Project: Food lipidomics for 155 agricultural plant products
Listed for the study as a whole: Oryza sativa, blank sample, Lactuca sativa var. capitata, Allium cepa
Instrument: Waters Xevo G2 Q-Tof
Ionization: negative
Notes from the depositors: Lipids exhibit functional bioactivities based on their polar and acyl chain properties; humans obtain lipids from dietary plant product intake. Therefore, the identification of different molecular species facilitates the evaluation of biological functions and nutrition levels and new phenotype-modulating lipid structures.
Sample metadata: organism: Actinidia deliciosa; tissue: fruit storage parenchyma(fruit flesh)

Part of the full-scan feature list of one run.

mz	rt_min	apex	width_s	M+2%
695.458	8.13	3.6e2	4	-
261.896	8.13	2.3e2	3	-
115.000	8.13	1.8e2	3	-
111.006	8.13	3.6e2	1	-
673.477	8.13	2.6e2	2	-
195.810	8.13	2.3e2	2	-
699.495	8.13	1.5e2	3	-
173.008	8.13	1.1e2	2	-
187.943	8.14	2.3e2	2	-
144.881	8.14	3.6e2	5	-
257.822	8.14	3.3e2	2	-
123.053	8.14	2.4e2	2	-
939.715	8.14	1.0e2	2	-
221.842	8.15	4.1e2	2	-
150.068	8.15	1.2e2	4	-
162.893	8.15	9.7e1	2	-
124.050	8.15	1.9e2	3	-
286.755	8.15	1.6e2	1	-
199.806	8.17	2.2e2	2	-
107.026	8.17	1.0e2	3	-
115.006	8.17	2.4e2	3	-
127.055	8.17	1.9e2	2	-
195.808	8.18	3.6e2	1	-
160.053	8.18	9.9e1	2	-
142.882	8.18	4.6e2	2	-
138.017	8.18	1.9e2	2	-
673.475	8.18	1.6e2	2	-
324.714	8.19	1.8e2	2	-
197.807	8.19	4.6e2	4	-
320.715	8.19	2.8e2	4	-
119.025	8.19	1.4e2	2	-
297.973	8.19	1.1e2	3	-
120.056	8.20	1.1e2	2	-
109.033	8.20	3.3e2	2	-
127.050	8.20	2.4e2	1	-
696.483	8.20	2.4e2	1	-
146.967	8.20	2.1e2	5	-
123.055	8.20	1.2e2	3	-
137.008	8.20	1.1e2	2	-
279.910	8.20	1.0e2	3	-
